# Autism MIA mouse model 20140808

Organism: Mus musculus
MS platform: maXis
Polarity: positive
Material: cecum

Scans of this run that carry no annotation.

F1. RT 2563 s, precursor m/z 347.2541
186.8550/0.35,211.1119/0.37,246.0994/0.44,254.1466/0.38,276.1362/0.42,298.1104/0.34,306.2817/0.41,332.2048/0.50,345.1900/0.40,347.2532/1.00

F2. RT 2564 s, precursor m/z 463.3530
173.0904/0.57,242.9436/0.62,261.7763/0.61,266.9913/0.57,429.0860/0.62,460.2834/0.89,460.7658/0.62,460.8000/1.00,461.3634/0.63,461.3798/0.72

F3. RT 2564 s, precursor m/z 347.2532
142.1070/0.28,206.0692/0.31,217.1232/0.25,277.1320/0.32,291.8746/0.27,314.1831/0.28,322.1098/0.28,331.1839/0.27,345.1550/0.27,347.2535/1.00

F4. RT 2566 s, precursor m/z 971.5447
500.8541/0.14,509.3539/0.13,539.2409/0.87,539.3385/0.13,540.2455/0.36,541.2640/0.19,615.2606/1.00,616.2618/0.65,617.2579/0.25,969.6319/0.16

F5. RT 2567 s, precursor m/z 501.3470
152.9987/0.31,160.0761/0.32,167.1181/0.29,219.7979/0.34,226.9557/0.49,375.7306/0.33,459.2393/0.34,499.3442/0.33,499.3703/0.39,501.3497/1.00

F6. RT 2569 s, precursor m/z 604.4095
467.4046/0.26,469.9394/0.22,503.3641/0.25,545.9406/0.27,564.2341/0.22,601.4388/0.31,601.4767/0.29,602.3208/0.23,602.4417/0.28,604.4166/1.00

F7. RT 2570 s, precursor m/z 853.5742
106.0546/0.21,135.1007/0.19,147.1127/0.22,365.2277/0.19,697.3660/0.20,804.2014/0.20,849.5549/0.22,849.5956/0.22,851.6138/0.24,853.5771/1.00

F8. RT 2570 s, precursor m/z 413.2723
141.0964/0.75,194.7788/0.57,197.1280/0.60,211.1434/0.55,212.1385/0.61,329.1779/0.55,345.2426/1.00,403.8333/0.59,410.7515/0.52,411.3441/1.00

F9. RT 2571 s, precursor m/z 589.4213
393.8622/0.13,438.9124/0.14,459.2103/0.17,460.2241/0.35,461.2274/0.45,505.2218/0.28,533.2559/1.00,534.2581/0.31,576.4398/0.18,587.4385/0.22

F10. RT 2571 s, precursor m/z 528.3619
198.9704/0.29,242.1171/0.39,328.2312/0.42,400.2441/1.00,444.3447/0.33,448.4539/0.37,512.3401/0.29,513.3442/0.37,525.2850/0.28,525.3604/0.28

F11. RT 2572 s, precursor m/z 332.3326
91.0627/0.26,217.0586/0.17,240.2589/0.17,240.2885/0.16,241.2635/0.17,267.1438/0.17,314.0701/0.19,315.2094/0.16,317.0655/0.17,332.3297/1.00

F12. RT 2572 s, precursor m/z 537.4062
143.0876/0.41,184.9626/0.39,193.1728/0.39,368.2059/0.40,408.2533/0.40,480.2513/0.42,495.1459/0.38,505.3212/0.43,534.3333/0.44,537.4089/1.00

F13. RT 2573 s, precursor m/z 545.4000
125.0962/0.30,137.0656/0.26,195.1677/0.26,417.3675/0.35,501.3419/0.25,542.3655/0.31,542.6645/0.31,543.0048/0.24,543.3798/0.42,545.3959/1.00

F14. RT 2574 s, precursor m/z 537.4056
132.9875/0.37,227.1842/0.27,273.7524/0.28,401.9499/0.39,407.3216/0.30,451.8625/0.27,456.3923/0.29,479.2190/0.30,534.4138/0.44,537.4129/1.00

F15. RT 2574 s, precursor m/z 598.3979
101.0591/0.26,535.2571/0.41,537.2605/0.35,595.2899/1.00,595.3423/0.27,595.3879/0.58,595.5239/0.29,596.2914/0.95,596.3993/0.41,598.4018/0.72

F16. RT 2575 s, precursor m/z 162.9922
59.0568/0.46,122.0820/0.82,122.1137/0.52,132.0670/0.53,134.0948/0.49,146.0850/0.59,147.1039/0.29,160.9497/0.62,161.1052/1.00

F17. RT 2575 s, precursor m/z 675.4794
287.1743/0.26,341.2567/0.34,379.2449/0.35,380.2457/0.29,567.4079/0.25,642.9133/0.33,642.9586/0.40,672.4920/0.28,673.4584/0.32,675.4771/1.00

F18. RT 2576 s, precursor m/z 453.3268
119.0134/0.45,179.1139/0.46,187.0351/0.51,191.1931/0.46,257.0325/0.45,307.0995/0.45,387.2794/0.45,436.2622/0.44,451.3069/0.88,451.3239/1.00

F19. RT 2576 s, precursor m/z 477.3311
116.0524/0.24,153.0325/0.24,172.1162/0.22,214.9132/0.24,439.1362/1.00,447.2283/0.23,448.4570/0.23,466.5704/0.23,475.3159/0.41,475.3933/0.28

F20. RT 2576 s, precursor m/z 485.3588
215.1971/0.07,344.8640/0.07,405.1186/0.09,441.1449/0.12,442.1187/0.07,442.1512/0.08,482.2810/0.08,482.3745/0.20,483.3770/0.43,485.3604/1.00

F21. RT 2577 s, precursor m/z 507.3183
105.0683/0.57,267.1218/0.53,329.1107/0.52,421.2612/0.63,463.3767/0.47,484.3005/0.47,489.2536/0.56,505.2997/1.00,505.3142/0.49,505.3877/0.93

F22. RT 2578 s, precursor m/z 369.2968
132.0472/0.04,141.0782/0.04,147.1137/0.09,205.1944/0.04,210.0623/0.04,215.1798/0.04,234.2220/0.04,344.7350/0.05,367.3323/0.06,369.2996/1.00

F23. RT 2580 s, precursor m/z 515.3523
95.0836/0.16,133.0200/0.13,144.9876/0.15,191.1418/0.13,341.2804/0.15,379.3087/0.19,413.2645/0.14,455.2983/0.14,513.3922/0.19,515.3576/1.00

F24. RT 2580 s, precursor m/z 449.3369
163.1501/0.39,328.1879/0.44,379.0879/0.39,379.2829/0.95,383.3080/0.38,432.0920/0.38,446.2806/0.56,447.2525/0.49,447.3223/0.52,449.3394/1.00

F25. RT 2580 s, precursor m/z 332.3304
122.1011/0.27,129.9895/0.33,179.1041/0.26,198.9505/0.31,222.1065/0.29,224.2423/0.25,227.1220/0.29,240.2645/0.30,330.0818/0.30,332.3313/1.00

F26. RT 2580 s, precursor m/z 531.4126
195.0600/0.45,199.0066/0.52,218.1251/0.46,425.2538/0.48,463.3812/1.00,464.3889/0.55,465.3748/0.52,529.2639/0.61,529.4023/0.78,529.4374/0.52

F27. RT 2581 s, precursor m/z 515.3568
118.9743/0.14,181.0435/0.15,213.1246/0.14,227.1453/0.15,285.1499/0.15,505.1379/0.15,513.2958/0.18,513.3497/0.19,513.4038/0.14,515.3569/1.00

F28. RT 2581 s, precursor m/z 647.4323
281.8455/0.20,293.1803/0.18,341.3456/0.16,426.2907/0.16,509.4654/0.36,631.4863/0.19,644.4184/0.21,645.4006/0.30,645.4647/0.19,647.4326/1.00

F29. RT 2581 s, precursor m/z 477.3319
116.0510/0.43,121.0138/0.39,270.1749/0.29,285.0166/0.49,439.1328/1.00,440.1482/0.50,475.3018/0.30,475.3322/0.43,475.4031/0.63,477.3317/0.99

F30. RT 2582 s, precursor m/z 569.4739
121.1066/0.42,151.1424/0.39,218.1232/0.39,253.2167/1.00,263.2346/0.39,281.2490/0.86,299.2461/0.55,300.2682/0.40,430.9108/0.55,471.5105/0.43

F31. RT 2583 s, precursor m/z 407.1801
89.0418/0.21,124.0375/0.14,135.0038/0.15,168.9808/0.15,185.1412/0.16,285.0089/0.14,309.2014/0.15,405.2375/0.16,405.2812/0.16,407.1805/1.00

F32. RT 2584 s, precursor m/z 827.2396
120.9871/0.40,208.0204/0.39,226.9446/0.42,329.2000/0.41,369.2884/0.62,485.3504/0.99,486.3602/0.39,823.5245/0.62,824.5291/1.00,825.5392/0.73

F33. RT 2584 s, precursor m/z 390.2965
171.1338/0.22,179.9855/0.26,244.0337/0.22,273.2526/0.22,305.1762/0.26,305.2283/0.19,322.2202/0.22,373.2673/0.23,374.3630/0.20,390.2987/1.00

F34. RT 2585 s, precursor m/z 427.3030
106.0750/0.34,150.0463/0.30,173.0743/0.30,226.9471/0.78,334.2697/0.31,355.1967/0.32,359.2368/0.33,425.2908/0.37,425.3366/0.40,427.3079/1.00

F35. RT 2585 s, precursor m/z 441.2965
134.1040/0.81,136.1125/0.85,160.0957/0.87,191.1795/0.81,201.1602/0.81,205.1506/0.87,216.1481/0.84,417.2977/1.00,424.2315/0.90,438.8120/0.85

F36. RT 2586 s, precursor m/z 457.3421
96.0471/0.85,130.0636/0.87,178.2312/1.00,210.1185/0.82,250.2208/0.82,315.8864/0.69,387.2906/0.92,432.8047/0.76,454.2919/0.71,455.3044/0.85

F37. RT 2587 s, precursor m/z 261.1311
57.0268/0.38,105.9766/0.18,149.1535/0.31,159.0129/0.36,168.2090/0.12,188.0877/0.28,228.1376/0.21,241.1175/0.22,259.1144/0.26,261.1292/1.00

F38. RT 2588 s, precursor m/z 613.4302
192.1476/0.42,253.2550/0.38,315.1928/1.00,343.2711/0.42,344.2307/0.47,406.9500/0.38,611.0214/0.42,611.2466/0.39,611.4222/0.72,611.4838/0.41

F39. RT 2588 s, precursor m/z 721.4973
159.1153/0.29,164.0115/0.28,197.1298/0.27,315.6982/0.28,349.8973/0.28,685.4235/0.41,685.4550/0.32,698.7651/0.26,719.4553/0.31,721.4917/1.00

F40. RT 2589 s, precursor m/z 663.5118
230.1596/0.45,307.0947/0.46,523.4660/0.85,597.4054/1.00,598.4022/0.74,645.4471/0.45,660.4395/0.44,661.4689/0.74,661.5191/0.67,663.5050/0.83

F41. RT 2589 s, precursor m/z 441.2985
50.0624/0.14,93.0773/0.14,185.1247/0.16,234.1600/0.16,273.2194/0.18,314.1754/0.14,318.1955/0.14,422.2517/0.15,439.3191/0.16,441.2983/1.00

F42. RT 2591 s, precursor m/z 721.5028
164.0146/0.20,177.1136/0.19,234.1454/0.21,326.2127/0.23,576.3734/0.18,685.4305/0.18,717.5448/0.19,718.5261/0.20,719.4865/0.19,721.5130/1.00

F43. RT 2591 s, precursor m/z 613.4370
149.0498/0.39,187.1571/0.33,315.1979/0.51,335.2384/0.34,355.0929/0.37,473.1839/0.33,550.4398/0.56,611.1970/0.43,611.4409/1.00,613.4363/0.79

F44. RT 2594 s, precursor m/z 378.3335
123.0828/0.42,155.9776/0.61,156.0214/0.48,179.0878/0.52,182.9673/0.50,240.0359/0.80,243.0242/0.52,335.7955/0.43,363.1982/0.46,378.3346/1.00

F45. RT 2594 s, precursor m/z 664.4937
175.0711/0.40,219.1526/0.34,493.9921/0.39,597.4166/0.86,598.3998/1.00,598.4349/0.46,661.4484/0.46,661.4959/0.55,662.4504/0.79,664.4970/0.37

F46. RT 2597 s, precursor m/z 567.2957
158.9709/0.22,226.9559/0.30,311.2651/0.22,357.2303/0.25,431.3665/0.26,539.2749/0.24,546.4513/0.23,554.5129/0.25,565.4539/0.30,567.2960/1.00

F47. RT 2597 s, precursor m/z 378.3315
238.2823/0.66,241.0466/0.46,242.0448/0.48,244.0504/0.72,263.1605/0.46,293.0731/0.58,311.3090/0.51,317.2841/0.56,361.2256/0.61,378.3360/1.00

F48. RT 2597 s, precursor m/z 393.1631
140.9615/0.33,225.1680/0.42,226.9529/0.37,285.0349/0.34,309.2615/0.34,332.2908/0.37,375.3050/0.40,390.2234/0.36,390.2852/0.69,393.1653/1.00

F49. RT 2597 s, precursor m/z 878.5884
177.1313/0.64,229.1058/0.58,475.8110/0.52,499.6544/0.54,698.4417/0.54,751.4999/0.72,809.5715/0.78,875.5199/0.64,875.6385/0.54,878.5854/1.00

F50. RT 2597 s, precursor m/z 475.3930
266.1689/0.45,360.2055/0.53,364.1638/0.36,439.1294/0.36,455.3296/0.38,458.3982/0.40,472.3282/1.00,472.3720/0.40,473.3284/0.50,475.3931/0.92

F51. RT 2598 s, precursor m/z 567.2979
145.9996/0.32,158.9603/0.39,180.1113/0.38,211.0748/0.30,226.9450/0.33,325.0684/0.40,390.8698/0.31,563.8588/0.39,564.5011/0.52,567.2997/1.00

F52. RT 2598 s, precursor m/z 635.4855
224.0942/0.32,300.6985/0.35,337.2444/0.54,578.4810/0.35,598.4005/0.56,598.8906/0.54,600.4137/0.33,633.3493/0.40,633.4302/1.00,633.4724/0.86

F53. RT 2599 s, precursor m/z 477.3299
103.9626/0.42,137.0073/0.55,155.0202/0.44,389.2686/0.44,439.1429/0.91,440.1446/0.47,474.7916/0.48,475.3273/1.00,475.4111/0.58,477.3305/0.90

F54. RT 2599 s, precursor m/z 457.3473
133.1066/0.30,135.0946/0.29,219.1770/0.28,292.2734/0.28,345.2599/0.28,391.3420/0.29,413.3736/0.28,455.2749/0.31,455.3286/0.47,457.3455/1.00

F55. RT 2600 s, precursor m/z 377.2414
142.1265/0.90,173.1251/0.90,222.9078/0.87,253.1946/0.77,253.7264/0.77,293.0592/0.81,347.1764/1.00,374.3623/0.85,375.2513/0.98,375.2819/0.75

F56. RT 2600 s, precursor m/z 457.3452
161.1325/0.11,197.1225/0.12,203.1829/0.11,215.1642/0.11,367.2370/0.12,392.1710/0.12,410.3488/0.11,424.7932/0.13,455.2863/0.11,457.3469/1.00

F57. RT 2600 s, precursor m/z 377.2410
133.0287/0.70,141.0256/0.55,244.0292/0.53,264.9155/0.62,287.1342/0.62,293.0794/0.76,308.1004/0.62,315.1596/0.55,361.0975/0.58,377.2409/1.00

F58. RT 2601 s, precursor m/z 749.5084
120.9673/0.28,121.0198/0.30,149.0009/0.29,270.9801/0.28,468.9707/0.37,605.5593/0.46,681.4896/0.33,747.4861/0.34,747.5388/0.34,749.5065/1.00

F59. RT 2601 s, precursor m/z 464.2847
149.0349/0.74,328.0138/0.78,355.2310/0.87,412.2926/0.82,423.1638/1.00,429.1237/0.89,445.1228/0.88,446.1336/0.84,447.1532/0.76,461.3647/0.80

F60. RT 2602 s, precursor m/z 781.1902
131.0504/0.36,133.0842/0.35,184.0784/0.54,601.5074/0.36,762.3038/0.36,777.5549/0.43,778.5729/0.70,779.5195/0.56,779.5404/0.86,781.1882/1.00

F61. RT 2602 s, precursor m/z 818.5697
90.0015/0.31,184.0750/1.00,186.0735/0.30,321.0834/0.35,656.6349/0.30,669.4608/0.32,815.5757/0.38,815.7114/0.33,816.5719/0.38,818.5814/0.44

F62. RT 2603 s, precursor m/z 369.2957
97.0972/0.15,109.1035/0.15,136.0437/0.19,151.1502/0.21,161.1400/0.16,219.2004/0.15,231.2070/0.16,309.3042/0.17,353.1660/0.15,369.2975/1.00

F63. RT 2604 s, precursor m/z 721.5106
181.9629/0.25,344.8239/0.22,364.2575/0.26,448.7042/0.22,651.3929/0.25,685.4312/0.25,719.2519/0.25,719.2999/0.20,719.5159/0.32,721.5023/1.00

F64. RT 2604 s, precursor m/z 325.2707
98.9794/0.43,149.8865/0.10,180.0903/0.42,185.1122/0.28,266.2585/0.51,307.1990/0.20,323.1503/0.49,323.2611/0.27,325.2730/1.00

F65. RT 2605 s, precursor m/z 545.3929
146.1149/0.51,151.0716/0.47,157.0864/0.49,176.1121/0.52,184.9792/0.47,202.1266/0.49,258.1857/0.49,345.2773/0.48,464.2301/0.48,543.4229/1.00

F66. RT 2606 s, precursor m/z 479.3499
129.0526/0.31,135.1196/0.37,188.0915/0.37,204.0762/0.32,242.2719/0.35,314.2011/0.32,439.1283/0.78,476.3243/0.43,477.3314/0.91,479.3499/1.00

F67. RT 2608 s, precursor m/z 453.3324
149.1469/0.77,153.0576/0.65,177.1373/0.67,186.1194/0.60,187.0407/0.56,266.9427/0.64,391.2823/0.60,451.2922/0.67,451.3487/0.73,453.3386/1.00

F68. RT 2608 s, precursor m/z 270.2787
136.0062/1.00,152.9838/0.96,168.0808/0.61,185.0548/0.81,201.0987/0.67,209.1205/0.81,233.8473/0.58,235.2054/0.72,247.1302/0.61,267.1896/0.67

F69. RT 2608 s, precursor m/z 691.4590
136.1152/0.26,338.2048/0.30,351.2252/0.37,441.1281/0.27,487.2124/0.36,605.4230/0.62,687.4634/0.26,688.4850/0.37,689.4743/0.39,691.4630/1.00

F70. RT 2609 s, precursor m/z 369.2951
121.1008/0.18,135.0014/0.20,151.1470/0.14,161.1215/0.15,163.1521/0.16,259.2501/0.16,324.3150/0.17,367.1515/0.30,367.2409/0.17,369.3002/1.00

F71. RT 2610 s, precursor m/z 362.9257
52.9749/0.16,149.0221/0.15,158.9613/0.14,226.9515/1.00,228.9699/0.14,351.1374/0.14,360.1293/0.16,360.2123/0.15,360.3510/0.17,361.2751/0.13

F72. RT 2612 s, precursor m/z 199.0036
130.0339/0.37,130.9645/0.49,148.9778/1.00,150.9760/0.28,154.0867/0.28,169.0815/0.27,183.1220/0.26,185.1051/0.24,197.1049/0.27,199.0008/0.92

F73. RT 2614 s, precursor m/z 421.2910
137.1348/0.16,142.9466/0.17,149.0271/0.18,152.0695/0.15,226.9586/0.19,227.1443/0.17,266.1945/0.13,331.2039/0.19,332.1418/0.16,421.2881/1.00

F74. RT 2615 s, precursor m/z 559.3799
170.1123/0.17,184.9591/0.14,271.2796/0.13,324.2029/0.13,473.3427/0.17,543.4335/0.13,555.8381/0.14,557.3900/0.13,557.4284/0.15,559.3831/1.00

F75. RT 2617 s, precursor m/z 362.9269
158.9672/0.95,226.9536/1.00,227.9585/0.35,264.1718/0.40,304.2597/0.35,306.2190/0.32,328.2120/0.38,360.3617/0.65,361.2148/0.34,361.3603/0.63

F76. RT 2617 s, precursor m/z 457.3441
148.0220/0.30,325.2611/0.32,338.2883/0.35,399.2051/0.33,416.1738/0.30,454.3227/0.45,455.1907/0.42,455.2689/0.39,455.3206/0.37,457.3433/1.00

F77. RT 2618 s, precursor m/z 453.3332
156.1454/0.60,172.1157/0.57,177.1617/0.60,191.1742/0.61,215.1847/1.00,229.1936/0.85,283.2458/0.53,383.3094/0.84,411.3543/0.68,453.3278/0.64

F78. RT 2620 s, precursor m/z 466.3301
165.0911/0.71,194.9702/0.35,212.1616/0.34,241.1519/0.35,268.1695/0.57,341.1951/0.45,354.2081/0.34,427.3520/0.50,428.3564/0.39,466.3245/1.00

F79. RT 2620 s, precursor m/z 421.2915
75.8936/0.58,159.0733/0.63,162.1021/0.60,172.0477/0.68,267.7450/0.62,340.3758/0.56,351.2155/0.62,358.1898/0.66,406.3303/0.56,419.2867/1.00

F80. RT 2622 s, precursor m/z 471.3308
172.1104/0.23,197.0219/0.20,197.1894/0.20,199.8566/0.25,222.0197/0.26,270.9791/0.21,284.1907/0.22,468.2540/0.23,469.0909/0.35,471.3289/1.00

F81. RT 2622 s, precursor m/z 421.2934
109.1028/0.19,141.0444/0.23,164.1033/0.17,171.1309/0.23,267.9793/0.17,351.1908/0.18,351.2323/0.22,390.1179/0.22,419.2850/0.57,421.2921/1.00

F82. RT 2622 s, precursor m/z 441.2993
106.9061/0.35,109.0135/0.41,135.0822/0.41,175.1155/0.40,259.2467/0.34,325.1604/0.43,377.2410/0.35,438.2749/0.36,439.1412/0.34,441.3024/1.00

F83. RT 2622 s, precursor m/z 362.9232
151.0907/0.51,158.9689/0.68,165.8272/0.52,167.0816/0.49,226.9533/1.00,227.9518/0.40,243.1415/0.57,315.2371/0.41,360.2702/0.51,361.2654/0.43

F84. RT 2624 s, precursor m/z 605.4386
148.0582/0.16,212.9646/0.20,227.9550/0.16,243.1230/0.16,418.0214/0.16,453.2370/0.17,488.2979/0.15,517.3653/0.17,574.4785/0.15,603.4116/1.00

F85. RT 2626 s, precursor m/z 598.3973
158.9659/0.21,301.2085/0.18,435.3958/0.22,458.3615/0.17,461.2610/0.19,581.5449/0.19,595.3807/0.62,596.3123/0.19,596.4074/0.25,598.3969/1.00

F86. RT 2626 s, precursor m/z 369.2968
91.0513/0.24,110.1022/0.20,163.1447/0.25,232.9783/0.21,325.1898/0.19,325.3476/0.18,354.1715/0.18,367.2762/0.31,367.7636/0.23,369.2988/1.00

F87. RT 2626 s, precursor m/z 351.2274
184.0849/0.48,218.9848/0.38,294.2199/0.46,309.2226/0.34,340.4133/0.40,344.2948/0.37,349.1856/0.35,349.2417/0.39,349.2725/0.86,351.2251/1.00

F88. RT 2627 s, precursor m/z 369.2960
128.0470/0.33,151.1498/0.38,187.1436/0.32,193.0350/0.39,260.1383/0.32,310.9317/0.40,324.3158/0.32,328.1875/0.35,367.2953/0.49,369.2982/1.00

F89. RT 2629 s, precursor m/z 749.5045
389.2982/0.32,400.4167/0.39,414.2558/0.35,605.5270/0.42,633.5842/0.34,681.4857/0.45,746.4922/0.37,746.5837/0.47,746.9423/0.45,749.5134/1.00

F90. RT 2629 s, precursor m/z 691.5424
251.1441/0.39,297.2837/0.37,339.2512/0.34,355.2595/1.00,373.2761/0.51,549.4915/0.34,676.6401/0.35,688.4705/0.34,689.4866/0.39,691.5503/0.60

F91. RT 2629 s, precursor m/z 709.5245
130.0776/0.30,233.1755/0.32,355.2585/0.49,373.2366/0.34,705.5693/0.46,707.4028/0.33,707.4390/0.32,707.4852/0.68,707.5200/0.38,709.5344/1.00

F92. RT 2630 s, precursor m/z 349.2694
117.9466/0.25,169.0616/0.21,264.2655/0.21,268.9962/0.21,272.9272/0.14,336.2617/0.22,347.1727/0.38,347.2079/0.13,347.3202/0.19,349.2690/1.00

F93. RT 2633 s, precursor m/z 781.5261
146.9828/1.00,253.8303/0.83,465.2247/0.88,598.5425/0.80,709.5464/0.97,715.5435/0.79,735.5140/0.79,777.5246/0.89,778.5729/0.92,779.5370/0.81

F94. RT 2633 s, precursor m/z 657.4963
159.9756/0.40,188.0724/0.39,206.1466/0.41,317.0980/0.41,398.2677/0.40,524.2383/0.38,554.5954/0.39,654.4573/0.72,655.4819/0.65,657.5043/1.00

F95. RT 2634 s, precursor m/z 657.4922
215.1450/0.43,336.1686/0.49,351.2356/0.54,355.2542/0.62,604.5426/0.42,612.6315/0.45,654.5045/0.62,654.5401/0.62,655.4824/1.00,655.8519/0.46

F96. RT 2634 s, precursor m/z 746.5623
184.0796/1.00,268.1731/0.52,325.2628/0.40,383.2269/0.41,558.2178/0.41,605.5330/0.49,677.5219/0.56,722.5195/0.47,744.5851/0.47,746.5630/0.59

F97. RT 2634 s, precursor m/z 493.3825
139.0732/0.49,191.1120/0.49,216.1319/0.49,239.1351/0.54,449.3340/0.54,450.3557/0.57,451.3205/0.55,467.3374/0.50,467.3649/0.80,493.3862/1.00

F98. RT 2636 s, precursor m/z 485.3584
135.1149/0.10,135.1357/0.10,219.1292/0.09,356.2968/0.09,406.3397/0.09,441.1324/0.14,449.3518/0.09,482.3853/0.09,483.3536/0.25,485.3579/1.00

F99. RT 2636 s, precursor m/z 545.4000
137.0634/0.65,164.0095/0.91,167.0565/0.84,211.1325/0.67,256.0493/0.78,402.2894/0.68,417.3616/1.00,437.2362/0.67,532.3456/0.94,543.3354/0.70

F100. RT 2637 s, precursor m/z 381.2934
111.1166/1.00,179.8711/0.75,201.1636/0.72,227.1786/0.64,251.2264/0.61,279.2115/0.77,282.1531/0.66,323.2745/0.94,338.3474/0.80,379.2772/0.62

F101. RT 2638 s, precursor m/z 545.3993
129.9870/0.11,146.1292/0.11,269.0812/0.15,270.2764/0.11,309.2331/0.13,503.2407/0.11,508.2670/0.11,525.3033/0.14,533.4193/0.12,545.3997/1.00

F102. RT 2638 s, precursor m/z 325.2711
127.1440/0.21,158.9659/0.19,226.1516/0.17,269.2835/0.22,280.7115/0.26,284.2778/0.17,312.1632/0.22,323.2206/0.22,323.2492/0.18,325.2681/1.00

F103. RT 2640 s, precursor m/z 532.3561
137.1425/0.18,183.1339/0.15,320.0789/0.14,330.8945/0.14,510.5470/0.20,529.3398/0.21,529.3922/0.20,529.8663/0.15,530.8371/0.27,532.3600/1.00

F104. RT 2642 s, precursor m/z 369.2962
95.0866/0.07,105.0816/0.07,123.1118/0.16,130.1584/0.07,205.1611/0.07,219.2040/0.07,221.9149/0.07,350.3140/0.08,367.2779/0.07,369.2950/1.00

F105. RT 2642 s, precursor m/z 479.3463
106.9796/0.28,116.0489/0.24,320.2153/0.27,439.1394/0.26,441.1270/0.68,455.8119/0.30,465.3580/0.27,477.2679/0.38,477.3326/0.61,479.3459/1.00

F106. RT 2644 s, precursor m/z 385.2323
135.1168/0.29,172.1169/0.31,188.1071/0.38,201.1535/0.31,219.0755/0.28,322.3195/0.34,339.3457/0.34,383.2713/1.00,383.3035/0.35,385.2300/0.56

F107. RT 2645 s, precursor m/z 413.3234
93.0703/0.09,133.0960/0.10,149.1345/0.13,163.1454/0.09,177.1613/0.09,189.1708/0.09,262.2312/0.09,267.1092/0.11,319.3088/0.09,413.3261/1.00

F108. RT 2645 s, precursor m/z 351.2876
148.1027/0.22,167.0391/0.29,216.1291/0.27,280.2802/0.22,321.2910/0.23,331.2975/0.25,331.3229/0.34,349.1840/0.44,349.2722/1.00,349.3271/0.28

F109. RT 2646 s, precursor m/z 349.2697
122.1514/0.10,124.0975/0.15,217.0793/0.09,256.1574/0.13,264.2626/0.11,302.2379/0.12,304.2428/0.16,347.1046/0.12,347.2751/0.11,349.2700/1.00

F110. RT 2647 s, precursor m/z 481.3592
107.0195/0.36,324.1902/0.36,411.1273/0.36,416.3691/0.38,439.1357/0.48,439.7675/0.36,462.3764/0.42,470.3117/0.42,479.2850/0.36,479.3535/1.00

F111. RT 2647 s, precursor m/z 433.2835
158.9625/0.34,188.1347/0.30,216.1350/0.67,226.9511/0.80,231.1483/0.35,322.9309/0.29,430.2761/0.32,431.3260/0.37,431.3467/0.32,433.2851/1.00

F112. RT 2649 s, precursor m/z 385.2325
91.0856/0.34,161.1346/0.26,173.1288/0.23,174.0835/0.26,201.1666/0.37,321.3149/0.42,338.3368/0.30,368.3784/0.25,383.2788/1.00,385.2374/0.99

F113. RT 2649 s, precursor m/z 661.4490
125.0631/0.26,178.0438/0.22,229.1461/0.21,321.1332/0.23,426.3615/0.23,527.2246/0.21,657.9143/0.25,659.4879/0.25,659.5372/0.28,661.4574/1.00

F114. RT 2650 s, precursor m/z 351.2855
121.0701/0.26,170.0894/0.27,180.1400/0.23,265.2645/0.25,310.2858/0.26,334.2697/0.27,349.0886/0.28,349.1840/0.24,349.2658/0.53,351.2866/1.00

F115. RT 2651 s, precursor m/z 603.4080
165.9885/0.53,229.0068/0.43,273.2029/0.45,310.3033/0.43,363.2519/0.52,542.2628/0.45,600.8825/0.54,601.4681/0.93,601.5131/0.70,603.4062/1.00

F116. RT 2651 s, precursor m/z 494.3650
116.0537/0.40,201.1112/0.60,226.9622/0.36,254.1494/0.38,266.1563/0.38,351.1536/0.44,351.2318/0.36,422.3542/0.39,461.4906/0.38,494.3719/1.00

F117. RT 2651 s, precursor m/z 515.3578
55.9137/0.57,198.9766/0.56,213.0721/0.58,233.1144/0.58,284.1531/0.57,297.6947/0.67,429.3277/0.73,482.8424/0.66,512.3265/0.65,515.3552/1.00

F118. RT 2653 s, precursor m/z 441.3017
123.1117/0.28,137.1405/0.30,165.0889/0.28,232.0117/0.27,275.8926/0.30,371.1623/0.50,427.3436/0.35,438.0812/0.28,438.2644/0.31,441.3016/1.00
